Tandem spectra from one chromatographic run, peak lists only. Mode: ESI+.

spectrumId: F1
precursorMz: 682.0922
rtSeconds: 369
peak_mz: [89.058, 124.081, 133.085, 166.091, 177.111, 186.032, 188.101, 221.138, 247.201, 291.229, 407.203, 441.261, 675.098, 679.457, 679.768, 680.102, 680.427, 682.085]
y: [82, 36, 78, 19, 72, 46, 19, 35, 17, 28, 21, 16, 16, 21, 21, 38, 26, 100]

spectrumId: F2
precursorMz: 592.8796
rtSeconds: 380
peak_mz: [85.102, 89.059, 133.084, 165.091, 177.111, 199.126, 210.121, 221.140, 265.162, 291.231, 581.888, 584.365, 584.866, 585.366, 590.396, 590.906, 591.329, 592.882]
y: [19, 37, 62, 18, 50, 15, 10, 14, 10, 18, 11, 30, 18, 12, 12, 12, 10, 100]

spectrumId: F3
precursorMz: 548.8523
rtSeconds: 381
peak_mz: [85.099, 89.060, 102.067, 121.065, 133.085, 166.089, 177.111, 188.101, 199.122, 210.119, 231.211, 247.204, 471.293, 477.269, 537.865, 540.333, 540.839, 548.853]
y: [23, 100, 23, 28, 70, 24, 61, 25, 20, 26, 39, 25, 23, 35, 20, 27, 40, 73]

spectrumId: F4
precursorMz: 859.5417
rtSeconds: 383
peak_mz: [87.038, 89.061, 133.085, 191.109, 227.124, 315.173, 331.171, 406.265, 507.278, 773.431, 774.424, 849.566, 855.588, 856.598, 856.791, 857.484, 857.573, 859.542]
y: [1, 2, 2, 1, 1, 1, 1, 1, 1, 2, 2, 1, 9, 4, 1, 1, 2, 100]

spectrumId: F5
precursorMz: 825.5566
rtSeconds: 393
peak_mz: [89.059, 134.084, 177.110, 247.203, 335.255, 381.267, 463.277, 523.295, 643.367, 703.197, 763.392, 820.451, 821.611, 822.366, 822.516, 822.613, 823.407, 825.557]
y: [2, 1, 1, 1, 1, 1, 1, 1, 1, 1, 1, 2, 4, 1, 1, 3, 7, 100]

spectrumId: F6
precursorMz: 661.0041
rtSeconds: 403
peak_mz: [89.057, 115.086, 116.086, 116.103, 133.084, 166.088, 201.086, 242.283, 243.118, 285.258, 345.282, 405.286, 485.322, 525.346, 583.387, 643.991, 644.983, 658.509]
y: [20, 100, 10, 4, 8, 7, 8, 5, 5, 4, 5, 4, 4, 4, 4, 9, 4, 17]

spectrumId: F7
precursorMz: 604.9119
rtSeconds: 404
peak_mz: [80.055, 89.059, 133.085, 144.073, 165.085, 177.112, 221.137, 254.144, 256.162, 276.157, 280.160, 283.178, 429.361, 541.903, 596.405, 602.894, 603.393, 604.903]
y: [17, 68, 100, 18, 17, 32, 36, 22, 23, 19, 20, 24, 21, 22, 36, 27, 42, 81]

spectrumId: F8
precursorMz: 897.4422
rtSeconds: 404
peak_mz: [133.082, 144.071, 183.117, 211.144, 285.174, 427.162, 538.328, 657.320, 657.384, 658.363, 717.383, 718.375, 835.437, 837.413, 893.729, 895.468, 895.575, 897.448]
y: [9, 6, 8, 9, 7, 6, 8, 6, 9, 8, 8, 7, 11, 13, 6, 16, 8, 100]

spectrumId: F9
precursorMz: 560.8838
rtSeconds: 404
peak_mz: [89.058, 93.067, 124.079, 133.089, 155.099, 161.063, 177.111, 177.162, 265.162, 291.235, 379.288, 487.327, 499.327, 552.370, 558.295, 558.407, 559.295, 560.879]
y: [41, 26, 30, 92, 50, 26, 29, 25, 31, 28, 26, 25, 22, 53, 25, 31, 23, 100]

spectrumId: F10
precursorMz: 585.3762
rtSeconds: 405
peak_mz: [89.059, 133.084, 166.092, 177.110, 232.123, 462.293, 467.223, 522.299, 523.307, 574.383, 574.891, 582.333, 582.542, 582.899, 583.112, 583.330, 583.396, 585.377]
y: [29, 42, 14, 22, 11, 12, 9, 9, 11, 16, 10, 23, 8, 14, 12, 9, 32, 100]

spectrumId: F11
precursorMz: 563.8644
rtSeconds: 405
peak_mz: [89.057, 133.084, 155.098, 177.112, 188.102, 199.125, 210.117, 221.138, 254.143, 419.227, 461.261, 552.368, 552.872, 560.828, 560.883, 561.389, 561.880, 563.862]
y: [13, 28, 10, 22, 11, 9, 11, 10, 11, 6, 11, 11, 9, 8, 12, 18, 8, 100]

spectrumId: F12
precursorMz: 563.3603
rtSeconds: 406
peak_mz: [87.043, 89.059, 133.083, 166.089, 177.112, 183.210, 188.103, 210.119, 254.144, 289.158, 355.232, 461.260, 552.374, 560.409, 560.879, 561.318, 561.398, 563.362]
y: [4, 10, 22, 5, 9, 6, 6, 11, 5, 6, 4, 10, 8, 4, 9, 7, 19, 100]

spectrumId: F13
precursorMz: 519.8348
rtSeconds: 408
peak_mz: [89.059, 133.082, 144.077, 166.091, 177.112, 178.117, 188.104, 210.119, 243.151, 254.135, 279.210, 298.166, 417.244, 508.833, 516.848, 517.313, 517.363, 519.834]
y: [30, 6, 9, 7, 21, 6, 7, 7, 6, 6, 6, 6, 8, 8, 8, 6, 13, 100]

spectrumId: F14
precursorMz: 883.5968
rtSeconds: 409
peak_mz: [89.058, 107.080, 117.087, 133.084, 177.110, 178.118, 280.168, 805.093, 862.629, 879.442, 879.555, 879.646, 880.478, 880.545, 880.647, 881.497, 881.654, 883.600]
y: [2, 1, 1, 1, 1, 1, 1, 1, 1, 1, 1, 8, 1, 1, 4, 1, 3, 100]

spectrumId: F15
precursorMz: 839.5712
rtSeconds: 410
peak_mz: [89.059, 133.084, 177.112, 479.307, 539.331, 599.368, 659.384, 719.393, 720.396, 777.447, 779.418, 818.596, 835.618, 836.625, 837.473, 837.617, 839.573]
y: [1, 2, 1, 1, 1, 1, 1, 1, 1, 1, 2, 1, 6, 4, 2, 1, 100]

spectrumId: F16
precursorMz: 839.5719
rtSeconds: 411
peak_mz: [85.104, 89.058, 133.084, 479.318, 539.333, 599.361, 659.376, 719.400, 777.444, 779.425, 818.585, 835.616, 836.554, 836.627, 837.463, 837.594, 837.624, 839.572]
y: [1, 2, 1, 1, 1, 1, 1, 1, 1, 2, 1, 4, 1, 3, 2, 1, 1, 100]

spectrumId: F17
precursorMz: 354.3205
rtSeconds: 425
peak_mz: [77.006, 95.018, 99.059, 101.043, 131.088, 148.080, 153.106, 171.123, 173.129, 187.139, 272.189, 295.286, 313.298, 331.301, 332.306, 343.848, 349.305, 354.320]
y: [18, 11, 36, 15, 11, 11, 11, 13, 14, 19, 15, 12, 31, 100, 60, 19, 16, 50]

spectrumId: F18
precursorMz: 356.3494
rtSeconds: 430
peak_mz: [84.092, 85.101, 91.065, 92.896, 93.066, 98.105, 99.064, 115.092, 117.075, 132.103, 184.164, 197.184, 313.304, 321.313, 331.295, 338.342, 339.345, 354.321]
y: [7, 12, 10, 6, 5, 8, 9, 7, 9, 8, 8, 6, 8, 18, 12, 100, 13, 26]

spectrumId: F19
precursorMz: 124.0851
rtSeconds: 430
peak_mz: [83.060, 124.086]
y: [2, 100]

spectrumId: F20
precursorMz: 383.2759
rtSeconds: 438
peak_mz: [95.082, 148.070, 196.005, 210.035, 243.210, 244.216, 256.257, 261.253, 343.142, 383.274]
y: [3, 3, 3, 3, 4, 4, 4, 4, 5, 100]

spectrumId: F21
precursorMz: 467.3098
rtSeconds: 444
peak_mz: [80.056, 85.102, 89.058, 124.084, 133.086, 155.093, 177.111, 188.099, 199.123, 211.239, 232.126, 254.140, 351.202, 351.698, 456.317, 459.272, 465.339, 467.309]
y: [7, 9, 20, 5, 15, 4, 13, 3, 3, 4, 4, 5, 5, 6, 6, 3, 3, 100]

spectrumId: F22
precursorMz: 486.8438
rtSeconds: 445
peak_mz: [89.058, 111.111, 127.152, 133.085, 166.090, 175.101, 188.101, 210.114, 232.127, 254.142, 373.214, 373.728, 375.197, 377.221, 451.315, 478.332, 479.407, 486.837]
y: [100, 13, 14, 58, 19, 16, 26, 25, 44, 22, 54, 17, 16, 21, 14, 53, 21, 20]

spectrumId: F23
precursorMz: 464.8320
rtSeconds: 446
peak_mz: [89.060, 117.088, 133.087, 144.074, 166.091, 177.110, 188.105, 210.115, 232.132, 254.155, 267.002, 276.156, 351.206, 351.706, 378.219, 456.318, 456.813, 464.825]
y: [79, 59, 95, 94, 64, 90, 97, 100, 82, 53, 48, 78, 90, 64, 50, 97, 48, 54]

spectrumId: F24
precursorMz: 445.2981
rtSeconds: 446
peak_mz: [80.058, 89.058, 124.083, 133.085, 137.000, 142.092, 151.080, 155.097, 168.109, 177.108, 179.032, 198.926, 199.129, 221.136, 399.245, 443.294, 443.334, 445.296]
y: [3, 16, 2, 4, 3, 4, 3, 3, 3, 7, 3, 3, 3, 12, 3, 10, 13, 100]

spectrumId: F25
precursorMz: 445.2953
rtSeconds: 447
peak_mz: [89.058, 90.063, 98.983, 133.085, 134.089, 146.101, 155.101, 177.111, 199.128, 211.114, 221.144, 224.885, 329.185, 339.751, 371.222, 435.313, 442.830, 445.296]
y: [10, 2, 2, 4, 3, 3, 3, 4, 4, 3, 2, 2, 5, 2, 2, 2, 2, 100]

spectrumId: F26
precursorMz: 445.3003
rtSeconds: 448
peak_mz: [80.055, 89.058, 117.094, 121.097, 133.085, 141.074, 144.069, 221.123, 233.179, 245.222, 308.190, 329.190, 329.694, 362.311, 417.064, 434.816, 443.316, 445.301]
y: [5, 11, 5, 5, 8, 5, 5, 6, 4, 4, 6, 4, 4, 4, 4, 4, 4, 100]

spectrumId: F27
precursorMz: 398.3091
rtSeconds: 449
peak_mz: [81.065, 87.026, 89.050, 93.070, 98.056, 123.113, 157.085, 176.056, 228.048, 243.213, 266.283, 267.283, 285.273, 293.305, 299.267, 308.281, 320.324, 398.310]
y: [5, 7, 8, 8, 5, 5, 5, 6, 5, 6, 59, 8, 5, 5, 7, 5, 5, 100]

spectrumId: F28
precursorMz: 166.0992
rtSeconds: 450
peak_mz: [119.942, 121.049, 124.086, 125.080, 149.025, 149.076, 166.095]
y: [5, 7, 78, 14, 9, 4, 100]

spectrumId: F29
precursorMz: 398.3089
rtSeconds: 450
peak_mz: [115.021, 140.147, 161.124, 162.138, 174.066, 181.086, 246.158, 265.090, 266.283, 266.873, 326.292, 327.201, 346.310, 355.171, 395.361, 396.287, 396.380, 398.307]
y: [24, 11, 12, 6, 8, 6, 7, 8, 66, 6, 8, 12, 6, 6, 7, 6, 9, 100]

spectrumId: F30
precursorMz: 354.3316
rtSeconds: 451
peak_mz: [75.025, 85.101, 99.061, 112.115, 113.082, 118.017, 125.127, 147.083, 155.094, 191.037, 201.168, 245.224, 247.249, 311.272, 313.288, 331.301, 332.314, 349.325]
y: [14, 11, 12, 7, 19, 7, 11, 11, 7, 11, 7, 7, 7, 9, 11, 100, 16, 10]

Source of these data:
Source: Homo sapiens
Instrument: maXis impact HD
Extract: 90% ethanol-water
Method: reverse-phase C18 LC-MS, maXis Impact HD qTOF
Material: stool (fecal swab)
Data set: American Gut Phase 1 - Metabolomics
Repository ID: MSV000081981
